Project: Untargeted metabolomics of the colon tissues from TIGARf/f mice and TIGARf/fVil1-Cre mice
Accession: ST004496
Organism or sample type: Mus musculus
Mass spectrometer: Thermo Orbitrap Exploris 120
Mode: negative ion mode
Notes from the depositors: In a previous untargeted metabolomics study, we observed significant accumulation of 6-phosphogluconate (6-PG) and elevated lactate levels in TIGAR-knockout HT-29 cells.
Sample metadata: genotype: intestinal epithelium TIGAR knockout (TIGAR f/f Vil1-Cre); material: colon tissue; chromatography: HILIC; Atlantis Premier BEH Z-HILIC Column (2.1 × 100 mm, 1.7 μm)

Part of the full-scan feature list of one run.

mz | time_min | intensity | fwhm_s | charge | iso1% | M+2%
411.065 | 5.04 | 8.4e5 | 5 | - | - | -
165.040 | 5.04 | 4.0e5 | 5 | - | - | -
925.162 | 5.04 | 3.7e5 | 3 | 1 | 32 | -
140.012 | 5.05 | 2.8e6 | 2 | - | - | -
152.996 | 5.05 | 2.2e6 | 3 | - | - | -
429.104 | 5.05 | 9.3e5 | 3 | 1 | 10 | -
666.143 | 5.05 | 5.3e5 | 3 | 1 | 22 | -
292.030 | 5.05 | 4.0e5 | 5 | - | - | -
533.089 | 5.05 | 3.7e5 | 5 | - | - | -
78.959 | 5.05 | 1.1e6 | 4 | - | - | -
467.060 | 5.05 | 9.9e5 | 3 | 1 | 10 | 7
103.004 | 5.05 | 4.9e5 | 2 | - | - | -
128.035 | 5.05 | 4.8e5 | 7 | - | - | -
903.181 | 5.05 | 3.9e5 | 3 | 1 | 22 | -
112.052 | 5.06 | 3.4e6 | 10 | - | - | -
410.563 | 5.06 | 2.8e6 | 5 | - | - | -
296.052 | 5.06 | 1.3e6 | 5 | - | - | -
313.974 | 5.06 | 1.2e6 | 3 | 1 | 11 | 5
133.014 | 5.06 | 1.1e6 | 2 | 1 | 6 | -
101.024 | 5.06 | 1.0e6 | 7 | 1 | 6 | -
625.257 | 5.06 | 9.1e5 | 4 | 1 | 25 | 9
306.029 | 5.06 | 8.3e5 | 4 | 1 | 13 | 9
228.051 | 5.06 | 7.3e5 | 3 | 1 | 18 | -
203.087 | 5.06 | 5.5e5 | 4 | - | - | -
822.134 | 5.06 | 4.8e5 | 4 | 1 | 33 | -
704.098 | 5.06 | 4.8e5 | 4 | - | - | -
215.046 | 5.06 | 4.0e5 | 3 | - | - | -
324.094 | 5.06 | 2.6e6 | 4 | 1 | 15 | -
202.079 | 5.06 | 1.0e6 | 4 | 1 | 12 | -
286.060 | 5.06 | 6.7e5 | 6 | 1 | 8 | -
282.038 | 5.06 | 3.5e5 | 3 | - | - | -
88.040 | 5.07 | 2.8e6 | 2 | - | - | -
74.025 | 5.07 | 1.0e6 | 3 | - | - | -
887.291 | 5.07 | 5.8e5 | 2 | 1 | 43 | 17
116.035 | 5.07 | 3.5e5 | 4 | - | - | -
129.019 | 5.07 | 9.4e5 | 3 | - | - | -
83.025 | 5.07 | 6.7e5 | 6 | - | - | -
597.191 | 5.07 | 3.6e5 | 2 | 1 | 23 | -
255.072 | 5.08 | 7.0e5 | 4 | - | - | -
735.231 | 5.08 | 4.1e5 | 3 | 1 | 35 | -
88.040 | 5.08 | 2.6e6 | 3 | - | - | -
445.131 | 5.08 | 7.5e5 | 3 | 1 | 17 | -
201.025 | 5.09 | 1.4e6 | 2 | - | - | -
239.115 | 5.10 | 1.2e6 | 5 | - | - | -
672.236 | 5.10 | 7.1e5 | 4 | 1 | 30 | 7
147.030 | 5.10 | 6.1e5 | 2 | - | - | -
141.017 | 5.10 | 2.9e6 | 7 | - | - | -
201.026 | 5.11 | 1.3e6 | 9 | - | - | -
146.966 | 5.12 | 2.1e6 | 4 | - | - | -
230.997 | 5.12 | 5.6e5 | 4 | - | - | -
143.991 | 5.12 | 3.9e5 | 2 | - | - | -
83.025 | 5.12 | 6.3e5 | 3 | - | - | -
114.056 | 5.12 | 4.3e5 | 3 | - | - | -
87.009 | 5.13 | 9.4e5 | 1 | - | - | -
128.035 | 5.13 | 4.7e5 | 1 | - | - | -
133.014 | 5.14 | 9.2e5 | 2 | - | - | -
611.242 | 5.14 | 1.6e6 | 2 | 1 | 24 | 4
78.959 | 5.14 | 6.8e5 | 1 | - | - | -
350.040 | 5.15 | 7.0e5 | 3 | - | - | -
179.056 | 5.15 | 1.7e6 | 4 | - | - | -
100.040 | 5.15 | 9.3e5 | 2 | - | - | -
679.106 | 5.15 | 5.1e5 | 4 | 1 | 21 | -
144.030 | 5.15 | 4.6e5 | 3 | - | - | -
334.072 | 5.16 | 3.4e6 | 2 | 1 | 10 | 4
88.040 | 5.16 | 2.6e6 | 3 | - | - | -
133.014 | 5.16 | 1.6e6 | 3 | - | - | -
406.001 | 5.16 | 8.9e5 | 4 | 1 | 17 | 6
115.004 | 5.16 | 7.0e5 | 5 | - | - | -
366.014 | 5.16 | 4.4e5 | 2 | 1 | 15 | -
112.052 | 5.16 | 3.4e6 | 4 | - | - | -
87.009 | 5.16 | 1.9e6 | 2 | - | - | -
657.124 | 5.16 | 1.3e6 | 4 | 1 | 26 | 13
171.041 | 5.17 | 9.9e5 | 5 | 1 | 11 | -
160.007 | 5.17 | 1.6e6 | 2 | - | - | -
346.055 | 5.17 | 1.6e6 | 4 | 1 | 14 | -
325.991 | 5.17 | 6.3e5 | 4 | - | - | -
673.098 | 5.17 | 6.1e5 | 4 | 1 | 25 | -
653.140 | 5.17 | 4.8e5 | 3 | - | - | -
111.009 | 5.17 | 2.4e6 | 2 | 1 | 7 | -
637.137 | 5.17 | 4.6e5 | 3 | - | - | -
613.160 | 5.18 | 1.1e6 | 3 | 1 | 25 | -
651.116 | 5.18 | 1.1e6 | 4 | 1 | 27 | 21
268.086 | 5.18 | 5.7e5 | 4 | - | - | -
460.025 | 5.18 | 5.5e5 | 2 | - | - | -
307.075 | 5.19 | 2.9e6 | 4 | - | - | -
87.009 | 5.19 | 2.3e6 | 3 | - | - | -
143.046 | 5.19 | 2.2e6 | 2 | 1 | 7 | -
177.034 | 5.19 | 1.5e6 | 3 | - | - | -
210.088 | 5.19 | 1.2e6 | 3 | 1 | 14 | -
241.002 | 5.19 | 8.6e5 | 4 | - | - | -
179.046 | 5.19 | 7.7e5 | 4 | - | - | -
76.520 | 5.19 | 6.7e5 | 4 | - | - | -
136.007 | 5.19 | 5.9e5 | 2 | - | - | -
163.018 | 5.19 | 5.8e5 | 2 | - | - | -
130.087 | 5.19 | 5.0e5 | 58 | - | - | -
574.156 | 5.19 | 4.5e5 | 3 | - | - | -
197.057 | 5.19 | 4.0e5 | 2 | - | - | -
335.065 | 5.19 | 3.8e5 | 3 | - | - | -
231.044 | 5.19 | 3.8e5 | 2 | - | - | -
129.019 | 5.19 | 1.4e6 | 1 | - | - | -
